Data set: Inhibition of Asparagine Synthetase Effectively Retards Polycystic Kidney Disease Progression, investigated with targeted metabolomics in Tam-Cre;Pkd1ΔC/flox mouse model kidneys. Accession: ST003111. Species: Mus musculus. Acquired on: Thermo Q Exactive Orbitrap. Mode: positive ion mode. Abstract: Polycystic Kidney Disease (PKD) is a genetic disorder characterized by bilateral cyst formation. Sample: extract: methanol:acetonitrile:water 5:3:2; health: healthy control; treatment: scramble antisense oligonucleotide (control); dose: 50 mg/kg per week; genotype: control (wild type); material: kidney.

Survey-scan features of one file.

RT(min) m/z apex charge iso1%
1.74 243.134 2.1e5 - -
1.74 413.017 1.7e5 - -
1.74 454.043 1.2e5 - -
1.74 412.009 9.5e4 - -
1.74 267.145 7.6e4 - -
1.74 334.161 7.3e4 - -
1.74 382.077 1.6e6 1 17
1.74 414.727 1.0e6 2 52
1.74 427.722 5.4e5 - -
1.74 314.674 5.0e5 - -
1.74 273.144 4.0e5 - -
1.74 280.166 3.1e5 - -
1.74 379.196 2.3e5 - -
1.74 270.134 1.8e5 - -
1.75 303.802 8.1e5 - -
1.75 305.087 4.6e5 - -
1.75 362.229 4.5e5 - -
1.75 591.292 3.3e5 - -
1.75 433.566 3.0e5 - -
1.75 709.935 2.7e5 - -
1.75 255.084 2.5e5 - -
1.75 195.123 2.5e5 - -
1.75 217.104 2.3e5 - -
1.75 275.160 1.3e5 - -
1.75 229.658 9.4e4 - -
1.75 327.069 8.9e4 - -
1.75 129.055 7.6e4 - -
1.75 247.129 6.6e5 1 11
1.75 407.185 5.0e5 - -
1.75 259.176 4.7e5 - -
1.75 215.091 3.9e5 - -
1.75 261.650 2.9e5 - -
1.75 304.175 2.5e5 - -
1.75 348.177 1.3e5 - -
1.75 539.761 9.0e4 - -
1.75 485.917 1.7e6 3 65
1.75 304.150 5.3e5 - -
1.75 314.092 2.3e5 - -
1.75 517.225 2.3e5 - -
1.75 253.118 1.3e5 - -
1.76 261.131 1.5e6 - -
1.76 176.074 8.4e5 - -
1.76 487.921 8.2e5 3 83
1.76 196.060 7.8e5 - -
1.76 256.175 5.5e5 - -
1.76 299.160 4.4e5 - -
1.76 187.144 4.1e5 - -
1.76 332.182 3.8e5 - -
1.76 330.082 3.8e5 - -
1.76 121.029 3.1e5 - -
1.76 223.108 2.6e5 - -
1.76 517.476 2.3e5 - -
1.76 365.182 2.3e5 - -
1.76 295.165 2.1e5 - -
1.76 423.193 1.9e5 - -
1.76 318.166 1.7e5 - -
1.76 234.040 1.5e5 - -
1.76 201.147 1.6e6 - -
1.76 276.158 1.2e6 - -
1.76 159.092 4.6e5 - -
1.76 275.110 4.2e5 - -
1.76 267.134 4.1e5 - -
1.76 324.155 3.5e5 - -
1.76 650.677 3.1e5 - -
1.76 146.060 3.0e5 - -
1.76 237.123 2.7e5 - -
1.76 253.128 2.1e5 - -
1.76 268.082 1.8e5 - -
1.76 607.321 1.2e5 - -
1.76 587.609 1.2e5 - -
1.76 184.097 1.1e5 - -
1.76 574.252 1.0e5 - -
1.76 521.608 8.8e4 - -
1.76 391.197 8.3e4 - -
1.77 281.113 1.2e6 1 15
1.77 179.070 9.7e5 - -
1.77 390.139 6.4e5 - -
1.77 306.168 5.7e5 - -
1.77 197.081 5.7e5 - -
1.77 245.150 5.3e5 - -
1.77 644.027 4.8e5 - -
1.77 178.134 3.6e5 - -
1.77 254.150 2.9e5 - -
1.77 248.095 2.8e5 - -
1.77 316.175 2.0e5 - -
1.77 228.087 1.2e5 - -
1.77 286.140 1.2e5 - -
1.77 399.176 1.1e5 - -
1.77 186.112 1.1e5 - -
1.77 168.066 1.1e5 - -
1.77 757.346 1.0e5 - -
1.77 213.123 9.7e4 - -
1.77 283.175 1.8e6 - -
1.77 305.157 1.3e6 - -
1.77 251.139 1.1e6 - -
1.77 206.048 8.1e5 - -
1.77 255.134 6.4e5 - -
1.77 229.118 3.8e5 - -
1.77 274.111 3.2e5 - -
1.77 383.229 3.1e5 - -
